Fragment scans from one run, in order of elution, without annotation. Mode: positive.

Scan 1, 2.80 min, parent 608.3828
130.102:333 133.085:618 138.029:333 239.163:369 297.101:416 313.020:440 322.067:369 333.056:357 347.183:333 371.996:333 395.147:428 415.254:642 527.165:488 591.367:999

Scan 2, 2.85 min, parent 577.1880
163.060:77 173.024:77 206.992:80 235.044:83 330.202:91 338.379:83 347.182:80 365.076:108 376.125:97 410.162:117 429.050:88 557.449:88 566.549:140 577.193:999

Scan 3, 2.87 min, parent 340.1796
131.067:83 153.088:90 163.037:86 181.051:114 220.126:90 222.069:128 237.026:90 276.094:104 299.092:121 307.185:90 317.019:128 318.992:104 338.169:218 340.178:999

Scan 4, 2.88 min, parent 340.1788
89.060:71 99.988:74 107.050:68 107.085:74 115.038:82 124.077:90 192.143:87 202.074:76 207.021:87 249.044:79 298.074:90 323.188:74 338.167:120 340.179:999

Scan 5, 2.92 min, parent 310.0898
84.952:333 149.055:358 167.069:493 182.055:296 189.088:308 191.070:271 212.053:407 216.062:481 219.021:308 236.070:444 263.110:493 270.038:395 308.153:765 310.085:999

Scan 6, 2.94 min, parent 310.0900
109.999:293 127.085:449 167.069:403 179.045:394 184.010:339 190.966:302 242.013:339 244.075:293 249.148:541 272.005:293 273.164:339 296.027:321 308.159:999 310.088:394

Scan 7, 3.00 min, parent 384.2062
98.072:34 123.041:49 131.082:35 133.087:50 144.079:41 166.092:41 167.071:28 185.044:30 291.010:29 312.111:28 353.227:30 381.204:31 382.191:113 384.205:999

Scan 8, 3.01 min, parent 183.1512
90.035:58 111.018:69 115.014:67 141.959:122 156.138:999 157.144:191 159.973:110 161.099:89 163.064:58 165.092:106 165.130:64 170.058:93 172.076:91 183.150:609

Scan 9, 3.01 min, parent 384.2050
114.091:58 123.060:58 144.075:91 204.897:62 205.131:110 219.949:56 250.131:50 270.888:58 307.066:50 309.074:50 316.081:64 361.026:66 381.705:147 384.206:999

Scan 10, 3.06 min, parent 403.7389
133.084:723 137.060:483 138.856:517 191.065:483 196.083:551 210.118:637 211.968:672 232.136:500 254.149:483 332.023:517 363.977:655 395.227:999 401.117:551 402.201:500

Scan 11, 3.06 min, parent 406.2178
87.045:32 110.006:37 144.081:44 161.016:32 222.150:46 241.012:36 254.083:37 286.913:33 299.976:32 329.141:39 388.095:43 403.712:60 404.211:50 406.218:999

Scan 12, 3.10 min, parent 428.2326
89.059:64 196.063:37 210.117:51 217.146:46 228.075:45 232.153:42 251.069:42 272.018:40 298.983:48 329.138:45 425.205:53 425.723:163 426.252:45 428.229:999

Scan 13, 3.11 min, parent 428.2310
129.053:87 154.999:103 173.006:90 210.115:87 232.074:110 269.051:87 312.094:113 327.218:106 351.133:110 406.908:106 417.141:93 425.723:248 426.246:139 428.230:999

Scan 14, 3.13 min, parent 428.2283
89.061:98 163.004:74 179.074:85 199.127:85 211.057:69 217.069:98 269.073:80 303.037:72 334.141:77 365.105:95 413.237:72 425.724:74 426.238:82 428.229:999

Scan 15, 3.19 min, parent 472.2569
121.102:73 178.115:84 178.990:93 188.107:95 206.031:80 232.115:93 291.976:93 340.130:73 342.978:73 429.140:93 461.760:175 469.241:198 469.750:178 472.258:999

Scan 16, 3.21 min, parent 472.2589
89.058:34 133.089:38 166.086:49 177.107:30 251.069:37 299.165:36 433.039:31 461.262:41 469.214:52 469.249:112 469.289:45 469.756:66 470.256:50 472.256:999

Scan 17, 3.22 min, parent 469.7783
89.060:728 129.078:474 194.128:542 199.031:542 227.135:440 228.122:593 234.078:593 238.047:508 284.166:576 287.152:525 326.925:457 462.251:576 467.260:999 468.268:660

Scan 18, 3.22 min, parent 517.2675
109.108:82 125.095:85 133.104:122 137.095:136 145.051:108 151.114:150 191.145:101 193.159:172 209.153:115 211.169:999 212.182:82 269.122:82 307.105:139 409.003:89

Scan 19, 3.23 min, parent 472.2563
144.079:152 166.088:131 177.094:82 199.117:85 257.032:82 287.020:96 301.139:82 325.998:88 381.012:73 385.925:85 447.119:85 469.769:143 470.247:96 472.258:999

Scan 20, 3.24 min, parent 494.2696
89.058:76 93.068:73 149.052:64 231.086:80 241.122:82 268.135:89 398.030:73 420.230:80 429.119:73 449.270:78 475.996:73 479.966:82 483.282:117 494.270:999

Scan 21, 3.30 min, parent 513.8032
133.088:558 195.071:581 195.089:581 209.152:581 222.138:581 259.073:627 302.988:534 325.104:558 346.146:999 373.152:558 388.896:558 419.121:627 426.083:697 501.984:697

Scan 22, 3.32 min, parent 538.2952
136.001:70 165.093:54 181.015:49 283.049:63 365.065:58 410.046:54 418.983:51 432.195:58 522.247:75 527.816:52 535.276:110 535.329:58 535.812:112 538.297:999

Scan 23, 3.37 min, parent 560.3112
96.042:65 113.034:58 133.092:108 141.097:63 210.113:52 221.136:71 233.068:84 243.093:59 341.146:52 349.195:59 359.118:65 401.142:52 558.293:136 560.311:999

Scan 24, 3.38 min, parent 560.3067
123.956:57 210.115:50 254.137:71 303.094:63 303.119:69 343.099:59 387.071:67 389.186:52 405.073:57 458.029:63 549.820:67 557.285:78 557.800:94 560.312:999

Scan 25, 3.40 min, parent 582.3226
89.059:156 137.059:156 144.074:77 169.028:82 184.075:192 232.133:156 254.145:118 268.965:77 269.079:82 531.038:82 571.843:125 579.294:100 579.834:118 582.323:999

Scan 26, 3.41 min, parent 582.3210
111.078:48 149.056:59 167.090:49 177.114:72 184.072:69 185.077:57 188.104:67 254.148:104 379.187:51 570.281:61 571.325:155 579.254:70 580.372:62 582.327:999

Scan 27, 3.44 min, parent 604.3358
185.045:68 232.129:61 240.126:57 267.115:62 271.122:57 299.138:61 315.017:57 463.236:61 469.262:70 477.248:70 513.062:66 601.839:110 602.336:104 604.334:999

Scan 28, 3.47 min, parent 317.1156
87.041:110 98.979:175 107.049:625 133.050:224 158.995:175 182.996:178 185.044:183 219.019:253 233.015:113 249.028:170 260.099:189 267.036:205 291.038:283 317.117:999

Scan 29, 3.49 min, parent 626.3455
245.937:36 246.923:31 247.934:53 269.937:32 311.947:42 329.960:34 394.974:39 477.987:34 478.979:31 541.008:63 622.028:92 623.031:999 624.033:273 626.352:145

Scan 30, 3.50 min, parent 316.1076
98.974:119 183.197:70 185.040:128 196.076:103 199.073:84 223.088:86 226.084:84 243.112:77 250.084:70 251.103:73 259.091:112 260.082:70 299.036:84 316.107:999

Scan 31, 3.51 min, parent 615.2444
195.076:86 246.922:125 249.037:110 265.141:95 274.934:86 291.146:89 299.064:86 354.965:92 359.148:89 407.071:98 448.688:89 452.745:89 558.047:107 615.247:999

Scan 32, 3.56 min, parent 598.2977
151.009:90 161.115:93 184.077:999 191.009:87 256.995:156 259.088:111 283.067:87 290.083:96 363.188:96 453.237:93 469.252:108 595.352:187 596.344:132 598.292:566

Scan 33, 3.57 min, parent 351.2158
100.084:38 181.052:36 190.052:48 191.068:39 193.074:42 237.107:54 241.108:36 268.088:48 304.125:44 309.064:47 348.169:41 349.162:50 349.202:158 351.213:999

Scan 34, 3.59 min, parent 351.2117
181.051:86 184.092:88 185.042:68 206.105:77 216.070:71 228.932:71 232.939:103 247.931:71 254.132:108 273.082:100 287.037:68 310.018:91 333.206:120 351.213:999

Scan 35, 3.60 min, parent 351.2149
95.087:50 133.098:48 153.006:50 189.095:48 193.127:55 212.130:53 242.907:53 245.946:68 286.976:69 291.155:50 327.659:55 333.217:50 349.191:155 351.211:999

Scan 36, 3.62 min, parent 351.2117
154.072:80 173.098:64 195.018:69 195.970:64 212.137:80 273.086:67 296.151:113 304.985:69 313.105:74 323.159:77 340.003:74 349.150:69 349.203:116 351.216:999

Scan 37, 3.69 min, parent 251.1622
87.046:45 109.104:64 160.997:69 173.061:56 177.025:45 183.050:88 215.058:39 215.162:62 217.017:37 221.087:64 227.957:43 233.149:125 251.163:999

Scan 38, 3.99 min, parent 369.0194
97.104:631 169.057:605 209.003:815 209.119:631 244.949:841 254.936:736 276.985:657 282.082:710 297.730:999 297.993:657 338.098:631 351.220:789 359.010:736 367.155:868

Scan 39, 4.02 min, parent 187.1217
119.000:60 120.956:48 135.003:75 143.003:54 158.012:92 159.970:54 163.002:81 181.126:101 181.956:134 184.108:63 187.122:999

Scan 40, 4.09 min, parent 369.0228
117.088:373 127.079:440 163.999:519 203.037:373 229.924:546 271.062:373 296.940:413 304.986:519 311.950:546 339.002:400 345.019:360 349.013:999 358.014:440 365.119:413

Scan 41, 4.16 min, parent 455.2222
173.116:824 212.095:899 217.069:749 227.060:899 245.043:674 265.844:624 267.119:599 274.106:649 282.100:649 301.080:624 365.909:624 409.195:599 413.017:999 432.035:774

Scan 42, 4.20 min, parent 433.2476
87.063:117 125.097:354 135.085:144 180.106:134 189.104:155 227.129:999 245.137:223 305.174:117 322.052:117 397.234:326 398.241:117 415.232:989 416.234:161 431.253:192

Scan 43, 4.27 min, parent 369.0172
125.060:421 207.986:437 220.954:453 231.926:468 245.934:437 285.953:546 298.217:468 329.139:468 344.965:437 348.714:484 349.005:593 354.018:593 355.198:500 369.013:999

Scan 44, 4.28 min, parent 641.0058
140.144:241 213.141:250 221.019:284 240.084:405 262.934:224 263.090:293 339.198:284 345.085:233 392.240:336 525.579:293 564.075:241 578.997:301 602.016:431 641.001:999

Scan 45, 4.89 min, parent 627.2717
185.007:81 233.921:73 245.076:211 263.074:75 269.022:73 269.996:88 290.031:81 302.070:117 308.935:88 439.169:84 457.183:130 542.006:86 624.030:999 627.274:400

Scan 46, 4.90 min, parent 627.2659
135.112:84 247.942:73 249.059:95 261.116:82 305.094:77 457.988:77 542.012:117 543.920:108 597.410:77 622.029:223 623.020:104 624.036:999 625.027:168 627.265:500

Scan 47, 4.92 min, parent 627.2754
80.055:71 192.935:83 245.946:81 247.936:102 300.952:71 439.171:90 453.170:77 542.009:157 623.038:134 624.032:999 624.318:104 625.027:155 625.342:98 627.267:250

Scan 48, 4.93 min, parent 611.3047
103.041:92 191.141:114 227.122:87 250.059:117 316.920:89 368.977:87 407.225:87 423.211:106 427.242:92 561.358:87 563.840:87 609.294:126 609.357:112 611.307:999

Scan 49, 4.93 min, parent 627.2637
292.936:55 301.060:76 314.139:57 439.163:69 455.266:64 455.998:52 457.987:57 541.998:59 623.730:57 624.034:999 624.306:99 625.037:188 625.319:66 627.266:200

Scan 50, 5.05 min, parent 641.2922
189.125:198 227.057:239 227.133:177 245.078:208 263.088:187 327.208:182 351.654:166 437.188:281 453.176:390 471.196:276 538.006:172 602.027:182 639.333:312 641.288:999

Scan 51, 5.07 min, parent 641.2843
217.082:92 227.129:341 245.069:200 246.079:118 263.082:108 305.688:92 453.179:372 471.195:170 518.028:95 534.150:95 603.044:90 637.709:92 639.317:105 641.284:999

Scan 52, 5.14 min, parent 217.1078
133.060:692 135.033:410 141.070:897 174.993:717 178.993:538 195.155:794 197.021:487 197.097:999 213.016:564 215.049:512

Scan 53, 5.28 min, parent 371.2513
200.129:375 201.075:350 219.062:362 227.006:325 245.933:362 247.926:337 254.935:524 267.940:749 301.117:412 313.948:362 331.188:350 349.010:999 358.004:549 369.267:662

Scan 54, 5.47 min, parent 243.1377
177.018:76 187.066:88 191.040:45 191.062:57 199.983:69 208.062:69 212.760:59 219.049:71 228.117:64 234.944:62 238.913:66 243.137:999

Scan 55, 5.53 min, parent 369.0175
213.022:508 248.918:704 267.163:835 291.967:557 304.690:540 305.008:557 307.987:672 327.239:540 329.698:573 349.011:999 357.990:524 358.020:540 359.007:672 367.187:819

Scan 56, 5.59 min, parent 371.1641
203.057:239 229.921:223 248.950:202 327.051:202 339.003:845 341.040:197 349.008:802 350.013:319 351.002:340 357.002:239 358.009:367 360.006:223 369.349:229 371.164:999

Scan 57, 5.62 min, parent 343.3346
97.070:91 254.244:62 272.222:69 282.279:999 283.285:155 300.684:82 320.162:122 323.250:64 326.307:128 339.421:71 341.213:80 341.267:130 341.316:80 343.332:696

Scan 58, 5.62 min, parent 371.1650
133.104:182 209.951:182 246.937:208 249.065:240 288.992:260 313.942:253 317.152:201 319.878:221 331.944:182 348.003:344 349.002:214 358.012:214 369.286:240 371.168:999

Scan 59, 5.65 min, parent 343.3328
84.960:76 207.028:92 210.017:96 218.201:92 224.045:125 265.143:73 271.219:106 280.897:86 282.279:999 283.287:442 326.265:92 327.307:73 341.207:142 341.339:73

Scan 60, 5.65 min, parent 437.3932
139.081:999 188.945:562 200.135:520 217.106:458 223.042:479 271.127:520 289.912:541 297.194:500 326.327:479 340.117:666 355.237:541 391.075:729 435.316:791 435.381:916

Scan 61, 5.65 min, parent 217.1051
169.992:65 182.138:134 194.941:69 211.015:93 217.106:999

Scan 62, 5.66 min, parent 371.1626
155.005:80 201.165:70 209.975:72 210.918:91 247.935:186 270.192:70 282.104:72 317.984:70 340.225:91 348.995:88 350.060:85 358.009:114 369.252:122 371.165:999

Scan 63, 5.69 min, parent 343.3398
167.130:58 177.084:53 186.093:83 276.104:60 282.281:999 283.284:174 298.189:81 304.084:86 321.903:56 323.206:60 325.208:49 341.206:63 341.262:137 341.338:49

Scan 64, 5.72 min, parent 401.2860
101.056:75 103.037:108 115.960:129 130.944:81 151.967:75 217.072:85 240.993:129 256.035:78 265.957:85 283.279:152 351.960:102 367.995:81 399.258:169 401.290:999

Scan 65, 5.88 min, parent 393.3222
165.163:69 279.204:114 298.280:55 329.902:83 339.247:93 346.965:79 348.992:69 349.306:141 351.136:69 357.232:158 360.021:69 374.967:100 391.368:93 393.322:999

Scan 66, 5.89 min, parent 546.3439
87.043:181 95.088:102 239.130:87 245.072:122 307.261:93 361.020:87 415.069:93 483.101:84 504.167:87 512.226:84 521.138:96 523.004:90 531.184:99 546.336:999

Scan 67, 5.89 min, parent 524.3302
99.050:105 197.078:95 253.106:112 276.154:95 295.191:105 307.260:153 327.037:109 354.942:92 390.070:105 457.665:116 492.023:99 522.161:109 522.332:204 524.325:999

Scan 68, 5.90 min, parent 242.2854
85.103:46 149.007:28 208.915:46 225.119:42 232.043:33 242.287:999

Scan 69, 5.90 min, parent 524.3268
81.073:96 87.040:130 111.113:133 182.146:130 261.995:103 307.275:120 310.976:110 361.715:103 421.267:133 475.194:106 480.691:110 521.321:192 521.815:147 524.321:999

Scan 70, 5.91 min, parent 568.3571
123.036:128 128.988:91 190.922:95 209.120:91 265.159:111 279.210:122 307.049:135 365.908:135 437.216:91 470.055:101 537.767:95 565.332:223 565.862:95 568.351:999

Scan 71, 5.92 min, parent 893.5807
199.093:55 307.263:48 356.171:48 377.148:67 407.238:51 500.090:44 608.281:68 688.431:44 711.496:53 780.470:55 833.642:46 849.489:49 890.316:65 893.584:999

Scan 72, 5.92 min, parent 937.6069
161.098:60 323.094:58 434.061:58 446.538:62 477.178:50 483.847:50 575.098:62 639.407:50 696.132:62 741.774:62 747.372:62 760.022:62 858.165:52 937.610:999

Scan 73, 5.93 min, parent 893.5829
280.235:36 309.064:32 440.113:54 531.316:35 551.323:31 612.158:30 680.095:40 703.163:35 725.376:35 835.242:32 888.839:41 889.633:42 891.583:32 893.584:999

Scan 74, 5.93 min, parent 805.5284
147.064:47 259.086:42 266.928:45 528.932:45 630.147:56 640.383:45 641.337:52 672.417:51 691.409:63 692.404:47 716.574:45 720.306:45 727.874:44 805.526:999

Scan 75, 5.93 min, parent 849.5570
98.954:74 166.100:63 235.137:63 271.003:55 317.243:68 339.042:55 371.164:81 441.519:65 450.908:52 608.537:61 659.844:94 735.443:74 753.088:57 849.557:999

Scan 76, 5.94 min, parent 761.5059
111.117:62 146.094:62 239.139:72 375.262:60 391.111:68 416.244:50 431.188:64 443.123:82 476.397:54 488.109:62 587.669:60 678.921:56 758.144:66 761.502:999

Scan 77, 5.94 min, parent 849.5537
139.009:63 140.994:59 170.126:65 307.253:87 373.222:67 492.311:72 508.667:63 638.355:65 667.078:85 778.312:89 799.507:72 811.399:59 846.608:63 849.558:999

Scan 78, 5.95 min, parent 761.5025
183.217:57 245.189:59 283.029:72 295.907:72 327.355:104 364.062:57 433.103:69 522.915:64 593.644:89 641.732:74 707.412:67 740.894:77 755.611:62 761.500:999

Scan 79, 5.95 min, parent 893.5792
276.037:68 276.208:85 337.086:103 389.108:76 421.234:79 512.188:85 580.822:79 599.176:85 639.054:85 650.232:73 780.487:88 790.313:71 855.034:71 893.576:999

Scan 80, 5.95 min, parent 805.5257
117.093:63 326.327:70 353.135:63 465.489:63 491.088:61 498.696:61 595.308:61 612.088:74 655.130:61 691.420:103 765.341:70 767.118:85 795.180:77 805.521:999

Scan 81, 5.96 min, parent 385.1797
144.074:87 145.080:48 189.036:58 244.927:48 281.224:60 282.277:187 316.239:52 337.059:69 359.219:104 363.062:60 364.847:60 367.344:83 383.257:48 385.177:999

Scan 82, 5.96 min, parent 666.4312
119.084:490 177.116:999 233.044:627 257.020:607 289.192:568 294.215:587 308.065:509 338.237:568 365.708:646 381.021:548 447.791:685 554.965:470 588.769:685 633.932:548

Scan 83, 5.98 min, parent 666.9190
89.057:577 113.132:464 133.090:718 177.115:478 211.092:366 308.114:352 397.240:380 435.831:535 529.080:394 574.102:366 596.257:394 642.342:366 663.921:450 664.424:999

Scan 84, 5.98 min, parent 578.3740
111.073:772 129.035:635 133.091:635 155.093:817 164.112:681 199.124:681 303.137:635 368.119:726 454.694:659 488.170:772 520.403:999 555.118:659 557.299:930 575.354:908

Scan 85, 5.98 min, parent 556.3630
87.043:557 163.113:557 177.106:538 217.083:749 277.078:634 415.193:634 416.182:576 472.283:615 504.214:576 530.698:749 533.163:519 553.340:999 553.832:557 554.680:864

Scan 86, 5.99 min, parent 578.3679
89.040:58 89.061:111 177.008:59 177.117:144 201.179:53 386.190:53 415.429:61 516.253:62 540.489:56 559.991:53 575.355:65 575.872:83 576.393:71 578.365:999

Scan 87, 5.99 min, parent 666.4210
111.078:81 113.086:79 133.088:83 135.008:65 155.046:65 374.886:65 517.146:77 611.067:77 621.128:61 625.066:65 655.405:67 663.413:162 664.429:126 666.414:999

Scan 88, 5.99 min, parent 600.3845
155.101:83 177.092:83 177.110:124 221.142:102 397.195:94 405.332:99 433.200:91 464.189:83 542.775:74 547.493:72 573.093:102 584.012:96 597.887:121 600.377:999

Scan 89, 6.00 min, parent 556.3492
97.103:77 133.087:151 162.102:57 177.119:80 243.141:57 525.294:58 545.373:61 545.865:83 553.330:98 553.377:88 553.871:60 554.364:60 554.661:58 556.352:999

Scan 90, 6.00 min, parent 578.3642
133.089:39 175.160:39 177.112:66 211.088:38 254.148:35 320.680:36 371.242:40 393.285:42 528.230:36 533.090:34 545.327:34 575.863:106 576.323:35 578.360:999

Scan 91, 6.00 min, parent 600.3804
88.049:41 219.173:41 228.210:54 263.078:45 265.169:37 320.662:44 390.767:47 419.221:42 535.307:48 568.236:60 597.362:124 597.697:48 598.324:39 600.376:999
